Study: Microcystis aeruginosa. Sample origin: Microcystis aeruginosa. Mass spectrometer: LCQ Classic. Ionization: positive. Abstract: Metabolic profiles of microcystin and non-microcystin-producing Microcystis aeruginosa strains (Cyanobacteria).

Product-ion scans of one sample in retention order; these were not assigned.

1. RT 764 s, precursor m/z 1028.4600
{"msms": [[1011.340,0.14],[1010.338,0.61],[984.207,0.11],[929.218,0.15],[911.188,1.00],[894.123,0.02],[893.236,0.08],[867.272,0.16],[830.257,0.03],[779.100,0.03],[768.215,0.17],[750.269,0.15],[747.217,0.07],[722.238,0.05],[630.015,0.02],[620.302,0.02],[603.176,0.03]]}

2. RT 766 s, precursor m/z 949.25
{"msms": [[912.213,0.03],[911.225,0.02],[832.354,0.09],[798.841,0.08],[750.993,1.00],[733.139,0.72],[732.165,0.05],[652.249,0.04],[618.733,0.05],[428.942,0.07],[404.107,0.12],[403.419,0.10]]}

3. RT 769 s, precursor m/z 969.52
{"msms": [[953.347,0.04],[952.396,0.41],[951.319,0.68],[941.272,0.03],[934.257,0.03],[926.558,0.03],[925.537,0.07],[871.167,0.06],[870.235,0.17],[853.254,0.54],[852.253,1.00],[839.249,0.03],[838.229,0.04],[837.477,0.03],[835.070,0.07],[834.226,0.08],[809.452,0.03],[808.168,0.15],[791.456,0.02],[771.233,0.06],[721.179,0.03],[720.200,0.05],[710.394,0.05],[709.188,0.15],[692.216,0.07],[691.231,0.19],[688.398,0.06],[561.405,0.05]]}

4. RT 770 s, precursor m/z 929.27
{"msms": [[884.474,0.03],[829.900,0.04],[811.987,0.07],[737.225,0.02],[731.087,1.00],[716.993,0.07],[713.053,0.46],[687.115,0.05],[531.012,0.04],[408.729,0.04],[403.938,0.11],[295.780,0.03]]}

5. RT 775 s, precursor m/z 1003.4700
{"msms": [[986.302,0.15],[985.299,0.52],[959.323,0.08],[957.256,0.02],[904.209,0.17],[886.194,1.00],[872.337,0.03],[868.260,0.06],[842.274,0.14],[805.154,0.04],[754.183,0.02],[743.225,0.15],[725.280,0.12],[722.323,0.05],[697.227,0.02]]}

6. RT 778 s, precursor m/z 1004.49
{"msms": [[987.326,0.14],[986.305,0.64],[976.323,0.03],[960.229,0.08],[905.203,0.19],[904.246,0.05],[887.239,1.00],[886.279,0.12],[870.164,0.02],[869.144,0.07],[843.315,0.09],[842.191,0.04],[754.743,0.03],[744.205,0.10],[743.091,0.04],[726.172,0.12],[725.394,0.02],[722.941,0.04],[707.062,0.03],[682.197,0.03],[595.169,0.02],[577.908,0.02],[465.270,0.02]]}

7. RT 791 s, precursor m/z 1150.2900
{"msms": [[1082.062,1.00],[838.990,0.67],[788.248,0.15],[771.092,0.95],[449.018,0.56]]}

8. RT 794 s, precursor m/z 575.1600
{"msms": [[506.846,1.00],[370.423,0.03],[362.904,0.29],[362.253,0.04],[334.842,0.07],[294.782,0.04],[266.901,0.08],[212.779,0.30]]}

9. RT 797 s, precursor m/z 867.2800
{"msms": [[849.191,0.77],[839.160,0.26],[802.918,0.06],[758.860,0.04],[750.769,0.08],[707.297,0.04],[701.937,0.08],[692.899,0.04],[689.943,0.08],[672.199,0.14],[663.134,0.62],[661.559,0.06],[647.078,0.05],[641.172,0.03],[637.157,1.00],[635.340,0.22],[604.888,0.06],[600.618,0.03],[591.878,0.09],[572.999,0.30],[561.138,0.04],[551.811,0.05],[509.072,0.04],[501.857,0.08],[486.211,0.05],[418.666,0.06],[387.029,0.04],[347.382,0.05]]}

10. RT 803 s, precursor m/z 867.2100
{"msms": [[849.095,0.27],[838.957,0.15],[788.417,0.06],[782.023,0.06],[698.520,0.07],[690.061,0.26],[680.762,0.07],[672.082,0.11],[663.083,0.49],[637.160,1.00],[635.137,0.54],[615.123,0.06],[609.190,0.06],[587.243,0.13],[581.457,0.05],[578.139,0.06],[544.954,0.05],[533.954,0.11],[526.541,0.08],[506.080,0.09],[505.350,0.06],[487.887,0.06],[486.229,0.06],[464.058,0.13],[461.013,0.10],[459.679,0.07],[379.269,0.08],[361.661,0.12]]}

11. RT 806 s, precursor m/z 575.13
{"msms": [[506.867,1.00],[362.876,0.17],[334.872,0.09],[266.911,0.10],[212.776,0.25]]}

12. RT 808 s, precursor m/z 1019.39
{"msms": [[1002.228,0.26],[1001.296,1.00],[991.360,0.06],[984.475,0.06],[975.176,0.05],[920.151,0.18],[902.166,0.99],[884.018,0.09],[873.957,0.02],[867.374,0.02],[858.175,0.21],[840.077,0.08],[821.122,0.04],[759.048,0.20],[741.172,0.20],[738.104,0.08],[714.964,0.03],[594.053,0.05],[571.100,0.02],[549.178,0.05],[543.148,0.03],[481.206,0.03]]}

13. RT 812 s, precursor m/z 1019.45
{"msms": [[1001.206,0.57],[991.347,0.03],[931.478,0.08],[920.116,0.14],[903.649,0.02],[902.190,1.00],[885.281,0.02],[883.950,0.03],[858.286,0.25],[759.188,0.13],[741.356,0.08],[738.125,0.08],[686.275,0.03],[611.055,0.03],[592.878,0.05]]}

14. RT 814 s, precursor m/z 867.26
{"msms": [[850.038,0.05],[849.034,0.62],[839.063,0.09],[837.491,0.04],[822.646,0.05],[821.415,0.10],[708.303,0.04],[695.091,0.08],[689.956,0.40],[681.003,0.12],[672.131,0.24],[663.100,0.54],[646.607,0.04],[645.351,0.15],[637.120,1.00],[635.013,0.18],[619.318,0.05],[618.699,0.04],[605.630,0.08],[597.471,0.06],[573.089,0.08],[562.967,0.12],[531.136,0.05],[488.447,0.18],[479.706,0.06],[461.689,0.04],[417.668,0.15],[404.915,0.05]]}

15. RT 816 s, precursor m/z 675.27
{"msms": [[628.368,0.11],[606.828,0.64],[538.693,0.12],[463.818,0.10],[460.087,0.19],[392.375,0.05],[363.813,0.05],[363.086,0.07],[334.875,0.06],[312.998,0.47],[311.933,1.00],[294.804,0.10]]}

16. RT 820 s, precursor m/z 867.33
{"msms": [[848.980,0.22],[824.479,0.06],[821.175,0.18],[798.949,0.06],[731.929,0.03],[722.854,0.07],[709.216,0.05],[704.477,0.03],[689.883,0.26],[672.320,0.04],[670.136,0.07],[663.019,1.00],[645.091,0.03],[644.261,0.04],[637.124,0.99],[635.126,0.30],[628.652,0.04],[621.057,0.06],[587.337,0.02],[572.936,0.14],[544.570,0.14],[536.941,0.07],[462.048,0.15],[441.719,0.06],[405.096,0.10],[394.129,0.05],[387.311,0.05]]}

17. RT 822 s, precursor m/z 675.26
{"msms": [[675.258,0.72],[656.515,0.02],[606.977,0.75],[605.704,0.26],[513.302,0.07],[392.786,0.06],[391.781,0.07],[313.013,0.24],[311.967,1.00],[294.855,0.09],[216.046,0.09],[214.890,0.09]]}

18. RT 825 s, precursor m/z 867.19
{"msms": [[849.000,0.52],[839.126,0.29],[831.333,0.03],[821.017,0.04],[782.185,0.20],[768.130,0.04],[736.542,0.03],[695.234,0.06],[689.919,0.22],[681.093,0.11],[671.944,0.10],[663.277,0.45],[643.999,0.10],[637.156,1.00],[635.296,0.07],[618.945,0.23],[596.066,0.04],[591.034,0.10],[547.779,0.07],[545.124,0.05],[528.883,0.08],[506.168,0.05],[487.715,0.05],[486.816,0.07],[473.989,0.06],[404.955,0.06],[361.787,0.10],[258.096,0.05]]}

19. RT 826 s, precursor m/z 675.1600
{"msms": [[675.156,0.12],[606.991,0.52],[606.027,0.35],[313.060,0.05],[311.926,1.00],[295.712,0.04],[214.853,0.07],[197.883,0.04]]}

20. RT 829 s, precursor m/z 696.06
{"msms": [[628.069,0.02],[626.184,1.00],[536.164,0.43],[535.528,0.10],[512.189,0.04],[402.933,0.05]]}

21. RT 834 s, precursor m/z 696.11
{"msms": [[626.114,1.00],[550.541,0.03],[537.351,0.03],[536.163,0.52],[461.826,0.10]]}

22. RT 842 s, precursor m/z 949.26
{"msms": [[882.203,0.03],[880.938,0.72],[860.542,0.07],[783.891,0.04],[751.029,0.09],[733.732,0.03],[668.631,0.08],[642.600,0.03],[587.927,0.18],[586.921,1.00],[490.867,0.11],[490.078,0.07],[462.792,0.07],[391.183,0.05],[330.886,0.04],[297.767,0.05]]}

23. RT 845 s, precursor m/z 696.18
{"msms": [[668.034,0.08],[627.429,0.03],[626.014,1.00],[570.718,0.03],[560.137,0.04],[537.523,0.04],[536.241,0.31],[442.156,0.03]]}

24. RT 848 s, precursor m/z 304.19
{"msms": [[213.241,0.02],[212.114,1.00],[91.157,0.26]]}

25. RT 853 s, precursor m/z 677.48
{"msms": [[515.326,1.00],[421.365,0.05],[365.273,0.09],[347.213,0.02]]}

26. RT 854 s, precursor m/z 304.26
{"msms": [[213.179,0.05],[212.089,1.00]]}

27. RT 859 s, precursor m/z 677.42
{"msms": [[516.167,0.04],[515.200,1.00],[421.245,0.04],[364.999,0.06]]}

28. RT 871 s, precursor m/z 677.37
{"msms": [[589.217,0.10],[515.215,1.00],[482.456,0.10]]}

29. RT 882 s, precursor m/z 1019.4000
{"msms": [[1002.425,0.07],[1001.141,0.56],[975.262,0.15],[973.498,0.08],[920.104,0.57],[902.261,1.00],[884.143,0.17],[858.687,0.16],[759.496,0.09]]}

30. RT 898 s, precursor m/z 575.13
{"msms": [[507.825,0.02],[506.893,1.00],[362.888,0.11],[359.787,0.03],[334.814,0.03]]}

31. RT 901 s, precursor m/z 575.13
{"msms": [[517.083,0.03],[506.954,1.00],[410.891,0.03],[362.928,0.33],[334.991,0.24],[294.918,0.09],[212.786,0.08]]}

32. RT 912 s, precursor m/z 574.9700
{"msms": [[556.510,0.03],[506.853,1.00],[458.192,0.08],[437.752,0.08],[435.182,0.04],[362.956,0.12],[361.264,0.12],[359.956,0.08],[348.047,0.09],[213.062,0.16]]}

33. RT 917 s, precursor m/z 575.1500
{"msms": [[556.781,0.04],[513.836,0.11],[508.025,0.26],[506.841,1.00],[458.705,0.10],[446.772,0.06],[362.800,0.51],[341.800,0.07],[335.131,0.07],[266.989,0.51],[212.778,0.20]]}

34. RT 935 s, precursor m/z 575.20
{"msms": [[555.358,0.05],[548.610,0.02],[537.468,0.09],[516.800,0.11],[516.194,0.57],[515.211,1.00],[506.704,0.59],[362.771,0.32]]}

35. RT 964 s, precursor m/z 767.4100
{"msms": [[750.122,0.17],[749.016,1.00],[631.417,0.03],[624.369,0.05],[616.985,0.09],[528.708,0.07],[487.445,0.02],[440.976,0.04],[426.523,0.06],[417.867,0.04],[352.695,0.19],[335.811,0.04],[318.212,0.04],[298.311,0.14],[292.207,0.03],[290.902,0.10],[289.004,0.06],[264.777,0.04]]}

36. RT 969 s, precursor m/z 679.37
{"msms": [[662.086,0.88],[661.065,1.00],[616.214,0.03],[600.204,0.03],[573.858,0.05],[536.163,0.04],[535.350,0.07],[491.041,0.03],[485.831,0.04],[468.948,0.05],[466.935,0.03],[448.841,0.04],[441.819,0.07],[440.473,0.07],[378.682,0.02],[353.046,0.06],[334.819,0.11],[308.757,0.08],[296.266,0.02],[292.150,0.05],[291.044,0.08],[289.981,0.04],[255.312,0.06],[234.810,0.06],[220.892,0.06]]}

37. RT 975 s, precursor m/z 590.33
{"msms": [[572.951,1.00],[528.832,0.03],[484.968,0.02],[446.897,0.11],[334.831,0.05],[290.959,0.13],[278.823,0.02],[254.754,0.03]]}

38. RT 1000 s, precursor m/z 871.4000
{"msms": [[594.122,0.21],[593.116,1.00],[591.950,0.13],[534.190,0.03],[533.180,0.39],[530.777,0.02],[519.252,0.03]]}

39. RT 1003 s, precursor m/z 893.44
{"msms": [[818.185,0.04],[687.880,0.04],[634.262,0.02],[614.932,0.54],[614.125,0.17],[586.084,0.02],[569.917,0.03],[565.312,0.07],[540.216,0.11],[539.225,1.00],[538.618,0.05],[426.999,0.03]]}

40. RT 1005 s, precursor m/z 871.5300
{"msms": [[735.818,0.03],[724.554,0.02],[594.093,0.35],[593.180,1.00],[592.284,0.11],[534.124,0.07],[533.238,0.47],[532.027,0.02],[520.415,0.02],[474.961,0.03]]}

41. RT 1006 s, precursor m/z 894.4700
{"msms": [[862.318,0.02],[818.214,0.03],[645.194,0.03],[616.780,0.03],[616.002,0.17],[614.988,1.00],[613.942,0.15],[570.072,0.02],[549.614,0.03],[542.977,0.04],[540.124,0.29],[539.174,0.83]]}

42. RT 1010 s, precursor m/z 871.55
{"msms": [[827.684,0.02],[594.123,0.29],[593.188,1.00],[592.256,0.30],[560.902,0.03],[534.172,0.19],[533.138,0.73]]}

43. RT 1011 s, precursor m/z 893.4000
{"msms": [[829.642,0.07],[824.381,0.07],[818.030,0.11],[795.243,0.04],[757.269,0.04],[717.583,0.03],[620.512,0.05],[615.984,0.17],[615.051,0.60],[613.976,0.29],[583.865,0.03],[582.968,0.06],[581.326,0.10],[577.696,0.04],[541.800,0.12],[540.230,0.04],[539.227,1.00],[503.560,0.07],[437.674,0.07]]}

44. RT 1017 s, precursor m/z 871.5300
{"msms": [[734.678,0.03],[594.168,0.19],[593.157,1.00],[592.270,0.11],[534.239,0.09],[533.195,0.40]]}

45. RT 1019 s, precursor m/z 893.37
{"msms": [[808.457,0.04],[757.379,0.03],[614.980,0.55],[613.753,0.12],[582.866,0.09],[579.869,0.03],[575.622,0.02],[571.072,0.03],[542.247,0.03],[540.204,0.06],[539.182,1.00],[523.167,0.03]]}

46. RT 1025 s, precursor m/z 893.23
{"msms": [[738.882,0.07],[699.705,0.02],[698.451,0.04],[674.571,0.04],[627.561,0.04],[615.047,0.43],[614.349,0.12],[580.646,0.03],[575.659,0.03],[570.874,0.05],[570.222,0.02],[567.590,0.07],[566.809,0.06],[562.532,0.04],[540.089,0.02],[539.189,1.00],[538.413,0.10],[505.010,0.03]]}

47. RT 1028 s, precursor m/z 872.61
{"msms": [[595.186,0.11],[594.190,0.51],[593.124,1.00],[592.004,0.03],[561.353,0.02],[534.938,0.03],[534.167,0.20],[533.171,0.28],[521.242,0.02]]}

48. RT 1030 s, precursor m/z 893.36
{"msms": [[834.574,0.11],[776.764,0.07],[774.377,0.06],[658.748,0.05],[640.328,0.07],[614.990,0.40],[614.278,0.19],[612.991,0.02],[602.921,0.04],[582.776,0.04],[579.683,0.12],[540.252,0.06],[539.219,1.00]]}

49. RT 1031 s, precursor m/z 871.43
{"msms": [[594.301,0.09],[593.134,1.00],[592.133,0.14],[534.141,0.12],[533.139,0.49]]}

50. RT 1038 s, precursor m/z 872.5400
{"msms": [[595.225,0.09],[594.125,0.47],[593.171,1.00],[592.278,0.14],[534.101,0.16],[533.125,0.27]]}

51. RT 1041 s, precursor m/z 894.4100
{"msms": [[616.015,0.19],[614.979,0.89],[613.917,0.14],[582.811,0.02],[570.147,0.02],[540.203,0.30],[539.204,1.00]]}
